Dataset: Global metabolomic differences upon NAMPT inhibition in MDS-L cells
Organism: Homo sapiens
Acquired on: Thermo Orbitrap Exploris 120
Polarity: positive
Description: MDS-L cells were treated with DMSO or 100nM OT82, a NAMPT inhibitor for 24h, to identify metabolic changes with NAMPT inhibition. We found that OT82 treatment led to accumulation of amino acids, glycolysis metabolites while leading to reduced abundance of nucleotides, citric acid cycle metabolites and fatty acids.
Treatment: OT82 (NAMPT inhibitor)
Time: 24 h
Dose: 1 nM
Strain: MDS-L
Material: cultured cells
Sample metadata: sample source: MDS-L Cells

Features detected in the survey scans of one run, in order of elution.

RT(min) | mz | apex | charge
4.13 | 135.970 | 1.1e5 | -
4.13 | 149.940 | 9.9e4 | -
4.13 | 96.011 | 9.5e4 | -
4.13 | 87.506 | 9.5e4 | -
4.13 | 118.030 | 8.8e4 | -
4.13 | 277.905 | 8.1e4 | -
4.13 | 187.959 | 7.4e4 | -
4.13 | 92.014 | 5.9e4 | -
4.13 | 503.158 | 5.8e4 | -
4.13 | 270.887 | 5.6e4 | -
4.13 | 129.055 | 5.4e4 | -
4.13 | 156.976 | 2.4e5 | -
4.13 | 169.977 | 1.7e5 | -
4.13 | 348.070 | 9.7e4 | -
4.13 | 252.401 | 9.4e4 | -
4.13 | 145.990 | 8.8e4 | -
4.13 | 318.792 | 6.5e4 | -
4.13 | 199.975 | 6.2e4 | -
4.14 | 128.951 | 1.4e5 | -
4.14 | 83.038 | 1.2e5 | -
4.14 | 102.010 | 1.1e5 | -
4.14 | 306.892 | 9.4e4 | -
4.14 | 201.984 | 7.9e4 | -
4.14 | 201.976 | 4.9e4 | -
4.14 | 100.014 | 2.6e5 | -
4.14 | 113.029 | 1.7e5 | -
4.14 | 288.892 | 9.6e4 | -
4.14 | 142.991 | 9.6e4 | -
4.14 | 165.994 | 8.0e4 | -
4.14 | 363.790 | 7.9e4 | -
4.14 | 358.454 | 7.6e4 | -
4.14 | 297.918 | 7.1e4 | -
4.14 | 194.118 | 6.8e4 | -
4.14 | 170.961 | 6.3e4 | -
4.14 | 277.860 | 4.8e4 | -
4.15 | 119.536 | 1.3e5 | -
4.15 | 350.933 | 1.2e5 | -
4.15 | 359.938 | 1.1e5 | -
4.15 | 82.022 | 9.5e4 | -
4.15 | 448.291 | 8.0e4 | -
4.15 | 331.916 | 7.7e4 | -
4.15 | 264.873 | 7.6e4 | -
4.15 | 115.968 | 5.6e4 | -
4.15 | 100.513 | 4.6e4 | -
4.15 | 200.996 | 4.1e5 | -
4.15 | 114.972 | 3.5e5 | -
4.15 | 227.983 | 2.0e5 | -
4.15 | 362.226 | 8.1e4 | -
4.15 | 336.935 | 7.4e4 | -
4.15 | 154.475 | 5.1e4 | -
4.15 | 100.014 | 2.8e5 | -
4.15 | 177.980 | 1.0e5 | -
4.15 | 140.981 | 7.5e4 | -
4.15 | 98.501 | 7.3e4 | -
4.15 | 464.723 | 6.1e4 | -
4.15 | 326.937 | 5.7e4 | -
4.16 | 224.465 | 1.0e5 | -
4.16 | 345.941 | 6.7e4 | -
4.16 | 90.055 | 5.4e4 | -
4.16 | 210.933 | 5.0e4 | -
4.16 | 147.970 | 4.1e5 | -
4.16 | 168.484 | 1.1e5 | -
4.16 | 187.958 | 5.9e4 | -
4.16 | 179.991 | 5.4e4 | -
4.17 | 404.817 | 1.2e5 | -
4.17 | 173.989 | 1.2e5 | -
4.17 | 119.523 | 1.0e5 | -
4.17 | 110.009 | 9.4e4 | -
4.17 | 83.039 | 8.1e4 | -
4.17 | 275.889 | 7.7e4 | -
4.17 | 128.019 | 5.2e4 | -
4.17 | 117.982 | 7.4e4 | -
4.17 | 189.008 | 7.4e4 | -
4.17 | 137.038 | 6.8e4 | -
4.17 | 356.955 | 6.7e4 | -
4.17 | 213.983 | 5.7e4 | -
4.17 | 201.466 | 5.6e4 | -
4.17 | 137.964 | 5.2e4 | -
4.17 | 143.963 | 5.0e4 | -
4.18 | 109.516 | 1.2e5 | -
4.18 | 318.908 | 1.2e5 | -
4.18 | 261.465 | 6.7e4 | -
4.18 | 74.060 | 5.3e4 | -
4.18 | 114.972 | 3.5e5 | -
4.18 | 100.014 | 2.9e5 | -
4.18 | 96.961 | 1.5e5 | -
4.18 | 303.884 | 1.3e5 | -
4.18 | 258.886 | 1.3e5 | -
4.18 | 101.012 | 1.0e5 | -
4.18 | 254.949 | 9.3e4 | -
4.18 | 92.522 | 8.0e4 | -
4.18 | 137.483 | 6.4e4 | -
4.18 | 130.086 | 6.0e4 | -
4.18 | 173.960 | 5.6e4 | -
4.18 | 320.884 | 4.0e4 | -
4.18 | 159.113 | 3.8e4 | -
4.19 | 329.919 | 8.0e4 | -
4.19 | 217.034 | 5.6e4 | -
4.19 | 114.526 | 5.5e4 | -
4.19 | 110.060 | 5.1e4 | -
4.19 | 391.285 | 4.3e4 | -
4.19 | 203.086 | 2.6e5 | -
4.19 | 117.935 | 1.0e5 | -
4.19 | 106.022 | 8.8e4 | -
4.19 | 97.992 | 6.2e4 | -
4.19 | 161.973 | 6.0e4 | -
4.19 | 89.497 | 4.5e4 | -
4.19 | 91.505 | 4.2e5 | -
4.19 | 114.022 | 1.6e5 | -
4.19 | 133.975 | 1.5e5 | -
4.19 | 217.998 | 1.2e5 | -
4.19 | 145.985 | 7.7e4 | -
4.19 | 92.014 | 6.3e4 | -
4.19 | 318.792 | 5.8e4 | -
4.19 | 118.030 | 5.5e4 | -
4.19 | 337.439 | 5.1e4 | -
4.19 | 271.894 | 5.1e4 | -
4.19 | 114.091 | 4.7e4 | -
4.19 | 257.899 | 3.8e4 | -
4.20 | 110.009 | 1.2e5 | -
4.20 | 149.956 | 1.1e5 | -
4.20 | 86.006 | 9.5e4 | -
4.20 | 238.463 | 5.3e4 | -
4.20 | 132.035 | 5.0e4 | -
4.20 | 100.040 | 4.9e4 | -
4.20 | 104.522 | 4.6e4 | -
4.20 | 274.901 | 1.0e5 | -
4.20 | 103.956 | 5.6e4 | -
4.20 | 135.907 | 4.1e4 | -
4.21 | 102.536 | 1.5e5 | -
4.21 | 120.526 | 9.7e4 | -
4.21 | 261.491 | 9.5e4 | -
4.21 | 187.960 | 7.8e4 | -
4.21 | 89.003 | 7.7e4 | -
4.21 | 227.944 | 6.2e4 | -
4.21 | 87.506 | 5.5e4 | -
4.21 | 195.102 | 4.2e4 | -
4.21 | 317.900 | 4.1e4 | -
4.21 | 119.029 | 4.0e5 | -
4.21 | 114.967 | 3.8e5 | -
4.21 | 336.935 | 9.4e4 | -
4.21 | 96.011 | 8.2e4 | -
4.21 | 90.510 | 7.9e4 | -
4.21 | 251.929 | 6.3e4 | -
4.21 | 278.897 | 6.3e4 | -
4.21 | 136.462 | 5.3e4 | -
4.21 | 175.480 | 4.8e4 | -
4.21 | 272.902 | 4.3e4 | -
4.22 | 114.972 | 4.5e5 | -
4.22 | 113.029 | 1.4e5 | -
4.22 | 69.994 | 8.3e4 | -
4.22 | 119.517 | 6.7e4 | -
4.22 | 264.873 | 6.5e4 | -
4.22 | 113.518 | 6.2e4 | -
4.22 | 173.978 | 5.5e4 | -
4.22 | 163.965 | 5.4e4 | -
4.22 | 169.002 | 5.0e4 | -
4.22 | 133.927 | 4.7e4 | -
4.22 | 194.982 | 4.3e4 | -
4.22 | 190.979 | 3.9e4 | -
4.22 | 203.931 | 1.5e5 | -
4.22 | 143.959 | 1.2e5 | -
4.22 | 244.957 | 1.2e5 | -
4.22 | 78.500 | 9.6e4 | -
4.22 | 102.509 | 8.9e4 | -
4.22 | 131.035 | 7.5e4 | -
4.22 | 145.986 | 6.8e4 | -
4.22 | 481.726 | 6.3e4 | -
4.22 | 252.401 | 6.0e4 | -
4.22 | 117.538 | 5.6e4 | -
4.22 | 206.938 | 4.9e4 | -
4.22 | 381.801 | 4.6e4 | -
4.22 | 288.889 | 4.3e4 | -
4.22 | 204.088 | 4.1e4 | -
4.22 | 157.976 | 4.0e4 | -
4.22 | 176.950 | 3.9e4 | -
4.23 | 169.998 | 1.3e5 | -
4.23 | 172.996 | 9.7e4 | -
4.23 | 248.901 | 5.9e4 | -
4.23 | 277.860 | 4.6e4 | -
4.23 | 177.974 | 4.5e4 | -
4.23 | 159.962 | 1.8e5 | -
4.23 | 116.962 | 1.1e5 | -
4.23 | 154.486 | 5.7e4 | -
4.23 | 163.491 | 5.6e4 | -
4.23 | 159.958 | 4.5e4 | -
4.23 | 277.905 | 3.9e4 | -
4.24 | 156.991 | 5.0e5 | -
4.24 | 69.495 | 8.0e4 | -
4.24 | 79.997 | 6.4e4 | -
4.24 | 102.009 | 6.2e4 | -
4.24 | 358.453 | 5.6e4 | -
4.24 | 98.499 | 5.3e4 | -
4.24 | 108.962 | 4.8e4 | -
4.24 | 139.982 | 4.8e4 | -
4.24 | 169.998 | 1.3e5 | -
4.24 | 101.012 | 1.2e5 | -
4.24 | 200.991 | 9.3e4 | -
4.24 | 179.493 | 7.4e4 | -
4.24 | 173.956 | 5.3e4 | -
